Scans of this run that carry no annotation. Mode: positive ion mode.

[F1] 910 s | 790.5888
60.0452[3.8]
60.0816[3.8]
86.0969[18.4]
95.0860[3.6]
116.9681[12.0]
124.9997[10.7]
184.0731[100.0]
185.0768[18.4]
186.0775[12.4]
195.0361[10.9]
242.2474[16.3]
250.2526[8.7]
262.2529[4.1]
280.2632[29.3]
298.2736[32.7]
316.2843[12.9]
596.5605[84.2]
597.5630[14.6]

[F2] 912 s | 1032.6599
86.0969[16.5]
124.9998[10.5]
184.0731[100.0]
838.6310[30.9]
839.6346[5.5]

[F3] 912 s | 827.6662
60.0816[3.5]
86.0969[17.9]
124.9998[10.3]
184.0731[100.0]
185.0766[4.0]
827.6550[5.0]

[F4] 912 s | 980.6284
86.0970[16.1]
124.9999[9.0]
184.0732[100.0]
786.5998[30.5]
787.6003[5.3]

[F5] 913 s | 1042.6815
86.0970[15.8]
124.9998[10.7]
184.0732[100.0]
848.6517[30.6]
849.6556[6.5]

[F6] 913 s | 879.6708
86.0970[17.3]
124.9997[10.0]
184.0732[100.0]
879.6666[5.2]

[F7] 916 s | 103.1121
53.0031[31.2]
58.0659[13.3]
59.0499[8.3]
60.0452[18.6]
60.0533[10.4]
60.0816[3.1]
61.0292[100.0]
72.0815[3.1]
74.0971[23.7]
84.0814[3.0]

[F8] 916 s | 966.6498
86.0969[14.7]
124.9999[8.4]
184.0731[100.0]
772.6201[27.0]
773.6235[4.5]

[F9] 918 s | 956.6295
86.0969[15.0]
124.9998[7.8]
184.0731[100.0]
762.5996[26.6]
763.6030[5.5]

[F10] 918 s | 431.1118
92.0180[3.7]
92.0241[8.0]
116.9682[93.8]
195.0361[100.0]
237.0827[84.1]

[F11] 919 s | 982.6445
86.0969[16.2]
124.9998[9.2]
184.0731[100.0]
788.6154[29.6]
789.6184[5.0]

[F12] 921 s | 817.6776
60.0816[3.7]
86.0970[18.6]
124.9998[10.3]
184.0732[100.0]
185.0767[18.2]
186.0776[8.4]

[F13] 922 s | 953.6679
86.0969[13.8]
124.9998[9.4]
184.0731[100.0]
759.6373[17.2]

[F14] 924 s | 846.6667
60.0816[3.1]
86.0970[15.4]
124.9999[7.4]
184.0733[100.0]
788.6151[10.8]

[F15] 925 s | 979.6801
86.0970[15.5]
124.9999[8.7]
184.0732[100.0]
785.6523[17.3]

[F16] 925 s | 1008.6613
86.0969[16.4]
124.9998[10.0]
184.0731[100.0]
185.0767[5.2]
814.6309[25.8]
815.6342[5.7]

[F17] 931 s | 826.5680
86.0969[15.6]
116.9681[79.5]
124.9999[9.1]
184.0732[87.4]
185.0767[10.3]
195.0359[100.0]
334.2506[4.8]
352.2607[3.7]
632.5375[19.1]

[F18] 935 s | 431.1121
116.9681[100.0]
134.9783[7.2]
152.9887[3.2]
195.0359[89.3]
237.0826[74.2]

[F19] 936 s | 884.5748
86.0969[10.6]
116.9682[63.3]
124.9999[5.7]
184.0733[50.2]
185.0766[3.8]
195.0360[100.0]

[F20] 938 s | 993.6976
86.0969[13.7]
124.9998[8.9]
184.0730[100.0]
799.6674[16.9]
800.6702[3.4]

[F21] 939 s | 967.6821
86.0969[14.3]
124.9998[8.6]
184.0731[100.0]
773.6516[16.5]
774.6526[3.4]

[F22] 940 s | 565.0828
89.0602[5.3]
116.9681[58.0]
118.9837[4.2]
159.0147[3.8]
195.0360[100.0]
268.9496[6.3]
282.2794[7.4]
310.3105[6.5]
310.9966[6.0]
329.0069[9.0]
371.0540[61.3]
372.0578[3.0]

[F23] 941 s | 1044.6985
86.0969[16.5]
124.9999[11.5]
184.0732[100.0]
850.6673[29.2]
851.6695[5.9]

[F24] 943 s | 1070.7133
86.0970[16.4]
124.9998[10.6]
184.0732[100.0]
876.6829[32.1]
877.6863[6.9]

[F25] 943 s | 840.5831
60.0452[3.6]
60.0816[3.1]
74.0607[4.1]
86.0970[18.3]
116.9682[37.5]
124.9998[8.3]
184.0732[100.0]
185.0769[4.7]
195.0361[42.3]
316.2402[4.6]
348.2646[3.2]
646.5530[28.4]
647.5558[4.8]

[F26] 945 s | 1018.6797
86.0970[15.1]
124.9999[10.6]
184.0732[100.0]
824.6519[30.5]
825.6548[6.0]

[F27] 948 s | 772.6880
86.0970[6.6]
116.9682[12.5]
124.9999[3.5]
184.0732[47.7]
195.0360[14.1]
237.0827[12.2]
284.3310[3.9]
536.6125[100.0]
537.6160[15.4]

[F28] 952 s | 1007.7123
86.0970[15.1]
124.9999[10.2]
184.0732[100.0]
813.6833[17.7]
814.6870[3.7]

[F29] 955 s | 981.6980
86.0969[15.3]
124.9998[9.4]
184.0731[100.0]
787.6676[18.1]
788.6713[3.9]

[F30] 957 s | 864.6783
60.0815[3.2]
86.0969[17.9]
124.9998[11.2]
184.0731[100.0]
864.6844[9.9]

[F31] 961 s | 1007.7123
86.0970[14.4]
124.9999[9.1]
184.0732[100.0]
813.6835[18.2]
814.6876[3.1]

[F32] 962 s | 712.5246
95.0858[2.6]
378.2606[7.0]
395.2548[2.2]
396.2601[2.0]
676.5477[53.8]
677.5504[7.5]
712.5246[100.0]

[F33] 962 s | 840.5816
60.0452[3.6]
74.0607[4.5]
86.0969[12.7]
116.9681[81.7]
124.9998[7.6]
134.9784[3.3]
184.0732[78.3]
185.0767[4.1]
195.0359[100.0]
280.2628[3.0]
316.2395[4.2]
348.2657[5.3]
646.5532[29.6]
647.5564[4.7]

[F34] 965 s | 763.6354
59.0612[100.0]
60.0816[70.2]
100.0397[4.5]
132.0655[3.1]
184.0734[5.4]
374.2456[5.3]
406.2716[18.8]

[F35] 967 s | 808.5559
116.9682[69.9]
184.0732[6.5]
195.0361[100.0]
334.2505[3.4]
614.5270[10.5]

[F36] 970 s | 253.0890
59.0612[100.0]
92.0189[4.6]
92.0248[3.5]
108.9268[69.0]
116.9682[61.9]
126.9370[11.9]
132.9632[17.3]
150.9556[9.5]
168.9839[52.6]
193.0027[7.0]
195.0362[36.9]
211.0310[7.0]

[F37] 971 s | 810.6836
60.0816[3.8]
82.0657[3.5]
86.0969[21.8]
116.9681[25.1]
124.9999[9.6]
146.9815[4.4]
184.0732[100.0]
195.0360[33.9]
196.0395[3.2]
250.2530[3.6]
262.2525[50.3]
264.2681[3.5]
280.2632[5.4]
616.5258[5.9]
630.6176[8.6]
792.6708[6.4]

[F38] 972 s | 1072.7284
86.0970[16.5]
124.9999[10.6]
184.0732[100.0]
878.6987[33.5]
879.7017[7.1]

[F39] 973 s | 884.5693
81.0703[3.2]
86.0970[8.4]
92.0195[4.4]
95.0860[3.3]
116.9682[74.6]
124.9999[5.3]
134.9787[3.6]
184.0733[40.7]
185.0764[4.5]
186.0780[5.5]
195.0360[100.0]

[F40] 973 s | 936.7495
86.0970[16.7]
124.9998[9.2]
184.0732[100.0]
878.6977[23.4]
879.7101[5.6]

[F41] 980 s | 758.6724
86.0970[4.6]
184.0732[29.9]
339.2892[3.1]
564.6437[100.0]
565.6473[20.4]

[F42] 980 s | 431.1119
92.0204[6.4]
116.9682[100.0]
134.9778[8.0]
152.9893[4.5]
195.0362[97.0]
237.0827[78.3]

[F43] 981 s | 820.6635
86.0971[7.3]
87.1002[1.1]
92.0195[1.3]
124.9999[3.5]
184.0733[35.2]
185.0768[7.3]
186.0774[3.9]
820.6631[100.0]

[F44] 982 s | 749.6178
59.0612[46.8]
60.0816[100.0]
86.0242[3.3]
95.0860[3.2]
118.0501[3.6]
392.2559[15.6]
672.5322[18.0]

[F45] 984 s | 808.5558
116.9682[72.9]
184.0732[3.1]
195.0360[100.0]
316.2401[11.5]
334.2502[6.9]
614.5270[25.0]
615.5323[4.2]

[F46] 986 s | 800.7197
86.0969[9.9]
116.9681[12.0]
125.0000[4.8]
184.0732[64.9]
195.0360[14.7]
237.0826[12.0]
564.6437[100.0]
565.6472[18.5]

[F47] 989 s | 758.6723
86.0969[8.0]
124.9999[4.5]
184.0732[48.8]
564.6437[100.0]
565.6471[18.5]

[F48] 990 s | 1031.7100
86.0970[21.4]
93.0705[3.6]
93.0773[4.3]
146.9817[19.7]
282.2789[7.8]
308.2959[4.1]
310.3100[4.9]
654.6154[62.8]
655.6191[10.4]
778.6071[20.2]
837.6814[100.0]
838.6843[16.9]

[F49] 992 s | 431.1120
92.0204[3.8]
116.9681[99.5]
134.9787[6.6]
152.9886[4.6]
195.0361[100.0]
237.0827[82.6]

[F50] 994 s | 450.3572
57.0708[8.6]
59.0612[20.1]
60.0816[100.0]
71.0863[9.9]
85.1015[6.3]
149.0233[26.0]

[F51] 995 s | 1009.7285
86.0969[13.9]
124.9998[8.6]
184.0732[100.0]
815.6996[18.9]
816.7007[3.3]

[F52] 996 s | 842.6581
60.0816[3.0]
86.0970[13.4]
116.9682[68.1]
124.9999[7.8]
184.0732[82.0]
185.0768[4.3]
195.0360[100.0]

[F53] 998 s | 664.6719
57.0708[6.5]
59.0612[100.0]
60.0452[4.1]
69.0706[3.8]
71.0863[3.6]
81.0704[3.6]
83.0859[3.5]
95.0860[3.5]
266.2840[4.0]
322.3090[3.5]
327.0796[3.4]
383.1407[3.9]
439.2014[4.1]
440.2083[3.1]
495.2617[4.1]
496.2683[6.2]
606.6161[4.2]

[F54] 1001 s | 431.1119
92.0212[3.1]
116.9681[90.0]
134.9785[6.9]
152.9890[3.7]
195.0360[100.0]
237.0826[71.8]

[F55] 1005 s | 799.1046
86.0969[3.4]
184.0731[17.1]
217.0178[100.0]
411.0467[26.0]

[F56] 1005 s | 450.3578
57.0707[5.3]
59.0612[21.0]
60.0816[100.0]
71.0863[8.2]
85.1016[5.0]
92.0195[4.3]
149.0233[24.2]
150.0266[3.7]
167.0337[3.3]

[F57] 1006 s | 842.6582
60.0815[4.2]
86.0970[16.7]
92.0246[3.0]
116.9682[65.0]
124.9999[10.0]
134.9782[3.3]
152.9891[3.8]
184.0732[97.9]
185.0766[3.1]
195.0361[100.0]
196.0398[3.0]

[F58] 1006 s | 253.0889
59.0612[100.0]
108.9268[50.4]
116.9681[49.5]
126.9372[8.4]
132.9629[13.5]
150.9559[3.4]
168.9839[36.7]
195.0361[43.7]
211.0311[3.4]

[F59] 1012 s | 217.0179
69.9277[3.1]
74.0974[3.5]
80.9484[14.9]
92.0207[18.3]
98.0967[14.9]
126.9210[2.7]
130.0319[5.8]
156.1380[6.7]
203.2135[3.5]
217.0176[100.0]

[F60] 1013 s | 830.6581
86.0969[9.9]
116.9681[69.1]
124.9998[5.9]
184.0731[63.1]
185.0768[3.5]
195.0358[100.0]
196.0394[3.2]
237.0826[3.8]
592.6748[5.5]
593.6780[23.7]
594.6813[7.4]

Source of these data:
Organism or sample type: Homo sapiens
Acquired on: Q-Exactive MS
Study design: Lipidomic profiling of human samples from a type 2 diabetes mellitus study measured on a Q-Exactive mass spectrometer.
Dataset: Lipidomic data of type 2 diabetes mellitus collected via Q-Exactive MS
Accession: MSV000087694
